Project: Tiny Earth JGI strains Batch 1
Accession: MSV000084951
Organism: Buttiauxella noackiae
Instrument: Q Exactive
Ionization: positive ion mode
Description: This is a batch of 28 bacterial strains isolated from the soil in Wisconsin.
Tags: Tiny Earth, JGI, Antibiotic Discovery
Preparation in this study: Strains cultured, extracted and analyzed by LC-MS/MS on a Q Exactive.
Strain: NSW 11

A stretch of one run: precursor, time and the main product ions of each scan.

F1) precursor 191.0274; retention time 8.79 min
70.0672 / 100; 71.0705 / 4; 72.0828 / 11; 86.0986 / 16; 98.0624 / 6
98.9777 / 23; 116.0732 / 19; 120.0834 / 46

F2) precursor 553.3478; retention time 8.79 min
70.0673 / 100; 71.0706 / 4; 72.0829 / 9; 84.0831 / 6; 86.0988 / 16
110.0739 / 4; 116.0733 / 5; 120.0835 / 6; 129.1051 / 5; 136.0786 / 6
183.1532 / 7; 203.1069 / 4; 229.1593 / 15; 230.1181 / 7

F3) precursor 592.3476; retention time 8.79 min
70.0673 / 100; 72.0829 / 10; 84.0831 / 7; 86.0987 / 20; 110.0739 / 7
120.0835 / 8; 129.1051 / 7; 136.0786 / 8; 183.1531 / 9; 203.1069 / 12
229.1593 / 21; 230.1181 / 14; 244.1337 / 7; 245.1181 / 10

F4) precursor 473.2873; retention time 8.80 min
70.0672 / 100; 71.0705 / 4; 72.0828 / 7; 84.0830 / 4; 86.0986 / 18
110.0738 / 6; 116.0732 / 6; 120.0834 / 5; 129.1049 / 4; 136.0784 / 4
183.1529 / 13; 211.1482 / 6; 229.1590 / 26; 230.1179 / 7

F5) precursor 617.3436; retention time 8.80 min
70.0673 / 100; 72.0830 / 10; 84.0832 / 8; 86.0988 / 24; 110.0740 / 7
129.1052 / 8; 136.0787 / 7; 183.1533 / 9; 203.1071 / 8; 211.1487 / 6
229.1595 / 11; 230.1184 / 17; 243.1390 / 8; 245.1183 / 9

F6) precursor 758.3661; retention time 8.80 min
70.0674 / 100; 72.0830 / 9; 84.0832 / 7; 86.0988 / 26; 129.1052 / 7
136.0788 / 10; 197.1329 / 6; 203.1071 / 12; 215.1437 / 7; 217.1383 / 6
229.1596 / 7; 230.1185 / 19; 243.1391 / 11; 244.1707 / 7

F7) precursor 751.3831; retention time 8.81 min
70.0673 / 100; 72.0829 / 8; 84.0831 / 6; 86.0988 / 23; 120.0836 / 5
129.1052 / 6; 136.0787 / 7; 203.1070 / 8; 215.1436 / 7; 217.1381 / 6
229.1594 / 6; 230.1183 / 15; 243.1389 / 10; 245.1182 / 7

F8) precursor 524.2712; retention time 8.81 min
70.0672 / 100; 72.0828 / 10; 84.0830 / 6; 86.0987 / 18; 110.0738 / 7
116.0732 / 6; 120.0834 / 7; 129.1050 / 5; 136.0785 / 6; 169.1370 / 5
183.1529 / 10; 229.1591 / 23; 230.1180 / 12; 245.1178 / 6

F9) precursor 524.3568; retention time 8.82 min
70.0675 / 100; 72.0832 / 11; 86.0990 / 23; 116.0736 / 12; 120.0839 / 11
183.1536 / 16; 197.1332 / 11; 203.1075 / 12; 211.1491 / 11; 229.1601 / 79
230.1189 / 37; 244.1347 / 14; 245.1190 / 17; 351.2106 / 13

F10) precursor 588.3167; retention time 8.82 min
70.0673 / 100; 72.0830 / 11; 84.0832 / 7; 86.0988 / 22; 116.0734 / 6
120.0836 / 7; 129.1052 / 6; 136.0787 / 5; 169.1373 / 6; 183.1533 / 6
197.1328 / 5; 203.1071 / 5; 229.1594 / 16; 230.1183 / 13

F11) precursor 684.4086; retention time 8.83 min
70.0675 / 100; 72.0831 / 8; 84.0833 / 7; 86.0990 / 22; 129.1054 / 8
183.1535 / 7; 203.1074 / 7; 217.1385 / 10; 229.1599 / 9; 230.1188 / 20
243.1395 / 12; 244.1341 / 9; 244.1710 / 8; 245.1187 / 10

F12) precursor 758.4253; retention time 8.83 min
70.0674 / 100; 72.0831 / 8; 84.0833 / 7; 86.0989 / 26; 129.1053 / 7
136.0789 / 6; 183.1535 / 6; 203.1073 / 7; 215.1439 / 7; 217.1384 / 6
229.1598 / 7; 230.1186 / 18; 243.1393 / 11; 244.1709 / 7

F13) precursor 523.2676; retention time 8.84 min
70.0672 / 100; 72.0828 / 10; 84.0830 / 6; 86.0987 / 20; 110.0738 / 7
116.0732 / 7; 120.0834 / 8; 129.1050 / 6; 136.0785 / 7; 169.1370 / 6
183.1530 / 9; 197.1325 / 6; 229.1591 / 28; 230.1180 / 15

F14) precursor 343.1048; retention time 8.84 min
70.0673 / 100; 72.0829 / 18; 84.0831 / 5; 86.0988 / 31; 116.0733 / 15
120.0835 / 8; 129.1051 / 6; 183.1531 / 12; 197.1326 / 5; 211.1485 / 11
229.1593 / 62; 230.1181 / 13; 230.1628 / 7; 244.1338 / 4

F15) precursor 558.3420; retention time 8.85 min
70.0672 / 100; 71.0705 / 5; 72.0828 / 9; 84.0830 / 5; 86.0986 / 16
116.0732 / 5; 120.0834 / 6; 127.0892 / 5; 129.1049 / 5; 136.0784 / 5
169.1369 / 5; 183.1528 / 7; 229.1589 / 15; 230.1178 / 9

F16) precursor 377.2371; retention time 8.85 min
70.0672 / 100; 71.0705 / 4; 72.0828 / 14; 84.0830 / 5; 86.0986 / 28
110.0737 / 4; 116.0731 / 11; 120.0833 / 7; 129.1049 / 5; 183.1528 / 14
211.1481 / 10; 229.1589 / 46; 230.1177 / 12; 230.1624 / 5

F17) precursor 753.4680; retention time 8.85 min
70.0673 / 100; 72.0830 / 7; 84.0832 / 6; 86.0988 / 26; 120.0836 / 6
129.1052 / 6; 183.1533 / 6; 215.1436 / 8; 217.1382 / 7; 229.1595 / 7
230.1184 / 20; 243.1390 / 11; 244.1705 / 6; 245.1183 / 7

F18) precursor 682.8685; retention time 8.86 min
70.0673 / 100; 72.0829 / 8; 84.0831 / 7; 86.0988 / 24; 120.0836 / 6
129.1051 / 8; 183.1532 / 7; 217.1381 / 8; 229.1594 / 8; 230.1183 / 21
243.1389 / 10; 244.1337 / 7; 244.1704 / 7; 245.1182 / 8

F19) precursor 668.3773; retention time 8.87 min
70.0673 / 100; 72.0829 / 9; 84.0831 / 8; 86.0987 / 25; 129.1051 / 8
183.1531 / 7; 215.1435 / 6; 217.1380 / 7; 229.1593 / 10; 230.1182 / 25
243.1388 / 13; 244.1333 / 7; 244.1703 / 7; 245.1181 / 6

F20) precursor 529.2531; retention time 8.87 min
70.0672 / 100; 72.0828 / 10; 84.0830 / 5; 86.0986 / 18; 110.0738 / 6
116.0732 / 6; 120.0834 / 8; 129.1049 / 6; 136.0784 / 6; 169.1369 / 8
183.1529 / 9; 197.1324 / 7; 229.1590 / 27; 230.1179 / 15

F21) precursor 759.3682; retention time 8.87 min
70.0673 / 100; 72.0829 / 8; 84.0831 / 7; 86.0988 / 26; 120.0836 / 6
129.1051 / 8; 183.1532 / 7; 215.1436 / 9; 217.1382 / 9; 229.1595 / 10
230.1183 / 27; 243.1390 / 18; 244.1333 / 7; 244.1705 / 12

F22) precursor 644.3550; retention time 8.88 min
70.0673 / 100; 72.0829 / 9; 84.0831 / 8; 86.0987 / 23; 110.0739 / 7
129.1050 / 8; 183.1530 / 9; 217.1380 / 8; 229.1592 / 12; 230.1181 / 17
243.1387 / 10; 244.1335 / 7; 244.1702 / 7; 245.1181 / 7

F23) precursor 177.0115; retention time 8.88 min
70.0672 / 100; 71.0705 / 4; 72.0828 / 22; 86.0987 / 31; 98.9777 / 77
116.0732 / 37; 116.9885 / 17; 118.0888 / 7; 120.0834 / 22; 130.0678 / 6
132.9610 / 10; 144.0837 / 15; 149.0264 / 12; 163.0638 / 5

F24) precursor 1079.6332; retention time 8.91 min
86.0990 / 43; 120.0839 / 33; 136.0790 / 33; 155.0852 / 50; 183.1537 / 64
211.1492 / 27; 226.1240 / 34; 229.1601 / 100; 230.1190 / 66; 337.2312 / 43
365.2268 / 29; 594.3384 / 28; 730.3756 / 28; 1001.5322 / 33

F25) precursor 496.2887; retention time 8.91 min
70.0673 / 100; 72.0829 / 10; 86.0988 / 25; 116.0733 / 11; 120.0836 / 8
129.1051 / 6; 155.0848 / 5; 169.1372 / 7; 183.1532 / 17; 197.1327 / 7
211.1486 / 14; 229.1594 / 37; 230.1183 / 11; 244.1340 / 6

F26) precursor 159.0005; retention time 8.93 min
70.0672 / 100; 72.0828 / 18; 86.0987 / 19; 98.9777 / 86; 101.0108 / 5
116.0732 / 26; 116.9885 / 9; 118.0677 / 5; 118.0888 / 5; 120.0834 / 12
130.0678 / 7; 132.9610 / 9; 144.0837 / 36; 149.0263 / 6

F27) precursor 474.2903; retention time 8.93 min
70.0672 / 100; 71.0705 / 5; 72.0828 / 9; 84.0830 / 5; 86.0986 / 23
116.0731 / 8; 120.0833 / 7; 169.1368 / 5; 183.1528 / 12; 211.1481 / 6
229.1588 / 22; 230.1177 / 5

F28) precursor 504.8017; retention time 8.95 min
70.0672 / 100; 71.0705 / 4; 72.0828 / 8; 84.0831 / 5; 86.0987 / 19
116.0733 / 7; 120.0835 / 6; 169.1370 / 6; 183.1530 / 11; 211.1484 / 4
229.1591 / 18

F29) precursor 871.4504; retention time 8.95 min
70.0674 / 100; 72.0831 / 9; 84.0833 / 8; 86.0989 / 19; 120.0838 / 13
129.1053 / 9; 136.0789 / 10; 155.0851 / 11; 183.1535 / 15; 211.1489 / 8
226.1237 / 13; 229.1598 / 15; 244.1346 / 11; 527.2938 / 9

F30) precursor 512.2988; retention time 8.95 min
70.0672 / 100; 71.0705 / 5; 72.0828 / 9; 84.0830 / 6; 86.0986 / 15
110.0738 / 4; 116.0732 / 5; 120.0834 / 7; 129.1049 / 4; 136.0784 / 5
169.1369 / 6; 183.1529 / 5; 217.1376 / 4; 229.1589 / 18

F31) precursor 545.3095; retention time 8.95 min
70.0672 / 100; 71.0705 / 4; 72.0828 / 10; 84.0830 / 6; 86.0986 / 16
116.0731 / 5; 120.0834 / 8; 127.0892 / 4; 129.1049 / 5; 136.0784 / 5
155.0845 / 4; 169.1369 / 6; 183.1528 / 6; 229.1588 / 17

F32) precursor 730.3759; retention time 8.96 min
70.0674 / 100; 72.0830 / 6; 84.0832 / 7; 86.0989 / 14; 120.0837 / 7
129.1053 / 8; 155.0850 / 6; 183.1534 / 7; 217.1384 / 11; 227.1077 / 5
229.1597 / 11; 230.1185 / 6; 244.1344 / 7; 244.1709 / 10

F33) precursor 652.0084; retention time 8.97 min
70.0673 / 100; 72.0829 / 9; 84.0831 / 8; 86.0988 / 17; 110.0739 / 6
120.0835 / 7; 129.1051 / 8; 155.0848 / 5; 183.1531 / 9; 211.1485 / 5
217.1380 / 8; 229.1593 / 12; 244.1341 / 7; 244.1704 / 8

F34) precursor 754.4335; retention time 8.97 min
70.0673 / 100; 72.0829 / 6; 84.0831 / 7; 86.0988 / 11; 120.0836 / 7
129.1051 / 8; 155.0849 / 7; 169.1120 / 8; 183.1532 / 6; 217.1381 / 10
229.1594 / 11; 230.1182 / 6; 244.1342 / 6; 244.1705 / 11

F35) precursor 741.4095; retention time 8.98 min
70.0673 / 100; 72.0829 / 6; 84.0831 / 7; 86.0988 / 11; 112.0896 / 5
120.0836 / 7; 129.1051 / 8; 155.0848 / 5; 169.1120 / 6; 183.1532 / 5
217.1381 / 9; 229.1593 / 9; 244.1341 / 5; 244.1704 / 10

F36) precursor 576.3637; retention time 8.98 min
70.0672 / 100; 71.0705 / 4; 72.0828 / 8; 84.0830 / 6; 86.0987 / 13
120.0834 / 7; 136.0785 / 5; 169.1369 / 4; 229.1589 / 12

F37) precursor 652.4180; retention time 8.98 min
70.0673 / 100; 72.0829 / 8; 84.0831 / 8; 86.0988 / 16; 110.0740 / 5
120.0836 / 7; 129.1051 / 8; 155.0848 / 5; 183.1532 / 8; 211.1485 / 5
217.1380 / 7; 229.1594 / 11; 244.1341 / 7; 244.1704 / 8

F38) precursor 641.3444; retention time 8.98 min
70.0672 / 100; 72.0828 / 9; 84.0830 / 8; 86.0987 / 16; 110.0738 / 6
120.0834 / 8; 129.1050 / 8; 155.0846 / 5; 183.1529 / 9; 211.1483 / 6
217.1378 / 9; 229.1591 / 14; 244.1338 / 8; 244.1701 / 9

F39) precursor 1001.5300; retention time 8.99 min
70.0675 / 100; 84.0833 / 10; 86.0990 / 20; 120.0838 / 13; 136.0789 / 12
155.0851 / 16; 183.1535 / 21; 211.1490 / 10; 226.1238 / 14; 229.1599 / 26
230.1188 / 12; 244.1347 / 10; 337.2309 / 13; 686.4135 / 23

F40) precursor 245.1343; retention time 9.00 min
70.0671 / 100; 71.0704 / 4; 72.0827 / 6; 86.0986 / 10; 116.0731 / 7
120.0833 / 6; 229.1588 / 33

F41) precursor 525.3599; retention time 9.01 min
70.0672 / 100; 71.0705 / 5; 72.0828 / 7; 84.0830 / 5; 86.0987 / 12
120.0834 / 7; 136.0785 / 5; 169.1118 / 6; 183.1529 / 4; 217.1378 / 5
229.1590 / 19

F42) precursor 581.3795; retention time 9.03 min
70.0672 / 100; 71.0705 / 4; 72.0828 / 7; 84.0830 / 7; 86.0987 / 13
120.0834 / 7; 127.0893 / 4; 129.1049 / 5; 136.0784 / 5; 155.0846 / 4
217.1376 / 4; 229.1589 / 19; 244.1699 / 6

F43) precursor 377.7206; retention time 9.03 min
70.0672 / 100; 71.0705 / 4; 72.0828 / 6; 86.0987 / 11; 120.0835 / 5
183.1530 / 5; 229.1591 / 21

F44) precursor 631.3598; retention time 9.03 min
70.0672 / 100; 71.0705 / 5; 72.0828 / 7; 84.0830 / 9; 86.0986 / 11
120.0834 / 6; 129.1049 / 9; 147.1157 / 5; 169.1117 / 5; 183.1528 / 6
217.1377 / 10; 229.1589 / 12; 244.1339 / 5; 244.1700 / 15

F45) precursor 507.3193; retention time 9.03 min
70.0672 / 100; 71.0705 / 4; 72.0828 / 5; 84.0830 / 6; 86.0987 / 11
120.0834 / 5; 169.1118 / 5; 183.1529 / 5; 229.1589 / 15

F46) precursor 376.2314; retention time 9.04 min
70.0672 / 100; 71.0705 / 4; 72.0828 / 6; 86.0987 / 13; 116.0733 / 6
120.0835 / 6; 183.1530 / 4; 211.1484 / 4; 229.1591 / 24

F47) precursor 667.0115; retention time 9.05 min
70.0671 / 100; 72.0827 / 5; 84.0829 / 10; 86.0986 / 9; 120.0833 / 5
129.1048 / 10; 147.1156 / 6; 155.0845 / 5; 169.1116 / 6; 183.1527 / 5
217.1376 / 11; 226.1591 / 5; 229.1588 / 9; 244.1698 / 18

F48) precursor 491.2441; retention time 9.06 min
70.0672 / 100; 71.0705 / 4; 72.0828 / 6; 84.0830 / 5; 86.0987 / 12
120.0835 / 6; 169.1119 / 7; 183.1530 / 6; 197.1073 / 4; 217.1378 / 4
229.1590 / 19

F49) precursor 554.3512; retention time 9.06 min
70.0672 / 100; 71.0705 / 4; 72.0828 / 6; 84.0830 / 7; 86.0987 / 12
120.0834 / 6; 129.1050 / 5; 136.0785 / 6; 183.1529 / 4; 217.1377 / 5
229.1590 / 18; 244.1700 / 8

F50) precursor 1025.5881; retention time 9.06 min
86.0989 / 43; 120.0838 / 38; 136.0789 / 28; 155.0851 / 46; 183.1535 / 56
211.1490 / 24; 217.1385 / 26; 226.1238 / 42; 229.1599 / 77; 230.1187 / 38
337.2308 / 38; 686.4134 / 100; 687.4160 / 38; 730.3749 / 53

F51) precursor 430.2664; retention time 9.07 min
70.0672 / 100; 71.0705 / 4; 72.0828 / 9; 84.0830 / 6; 86.0987 / 16
116.0732 / 5; 120.0834 / 7; 169.1118 / 4; 183.1529 / 7; 217.1378 / 4
229.1590 / 28

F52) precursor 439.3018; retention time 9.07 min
70.0674 / 100; 72.0830 / 10; 86.0989 / 21; 116.0735 / 9; 120.0837 / 10
155.0850 / 12; 169.1122 / 9; 183.1534 / 11; 197.1077 / 9; 211.1488 / 10
217.1383 / 10; 229.1596 / 66; 244.1708 / 13; 430.2650 / 20

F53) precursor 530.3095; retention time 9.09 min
70.0673 / 100; 72.0830 / 6; 86.0988 / 12; 112.0897 / 8; 120.0836 / 9
127.0895 / 8; 136.0787 / 6; 155.0849 / 10; 169.1121 / 9; 197.1077 / 7
217.1382 / 10; 229.1595 / 39; 244.1707 / 13; 430.2648 / 10

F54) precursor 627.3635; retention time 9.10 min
70.0672 / 100; 71.0705 / 5; 72.0827 / 7; 84.0829 / 9; 86.0986 / 12
120.0833 / 6; 129.1049 / 9; 155.0845 / 4; 169.1117 / 5; 183.1528 / 6
217.1376 / 9; 226.1591 / 4; 229.1589 / 13; 244.1699 / 15

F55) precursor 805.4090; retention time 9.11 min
70.0673 / 100; 71.0706 / 4; 84.0831 / 10; 86.0988 / 6; 129.1051 / 8
147.1159 / 7; 217.1380 / 8; 244.1704 / 12

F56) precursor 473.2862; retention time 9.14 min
70.0672 / 100; 72.0828 / 8; 86.0987 / 16; 112.0894 / 10; 120.0834 / 9
155.0846 / 13; 157.1116 / 8; 169.1118 / 14; 197.1073 / 12; 217.1378 / 9
229.1591 / 42; 244.1701 / 8; 430.2637 / 23; 458.2590 / 17

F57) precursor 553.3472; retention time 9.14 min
70.0672 / 100; 71.0705 / 5; 72.0828 / 7; 84.0831 / 7; 86.0987 / 11
120.0835 / 7; 129.1050 / 5; 136.0786 / 5; 183.1530 / 5; 217.1379 / 6
229.1592 / 20; 244.1702 / 8

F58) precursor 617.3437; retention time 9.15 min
70.0672 / 100; 71.0705 / 4; 72.0828 / 7; 84.0830 / 7; 86.0987 / 12
120.0834 / 6; 129.1050 / 8; 155.0846 / 6; 169.1118 / 5; 183.1530 / 7
217.1378 / 10; 229.1591 / 16; 244.1702 / 14; 344.1876 / 4

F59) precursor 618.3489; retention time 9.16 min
70.0672 / 100; 72.0828 / 9; 84.0830 / 7; 86.0986 / 13; 120.0834 / 7
129.1049 / 8; 155.0846 / 6; 183.1529 / 8; 211.1483 / 5; 217.1377 / 10
229.1590 / 18; 230.1178 / 5; 244.1700 / 16; 344.1874 / 5

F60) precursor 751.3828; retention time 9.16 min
70.0672 / 100; 71.0705 / 4; 72.0828 / 4; 84.0830 / 7; 86.0986 / 7
112.0894 / 6; 120.0834 / 5; 129.1049 / 6; 155.0845 / 5; 169.1117 / 10
197.1072 / 5; 217.1377 / 8; 229.1589 / 10; 244.1700 / 8
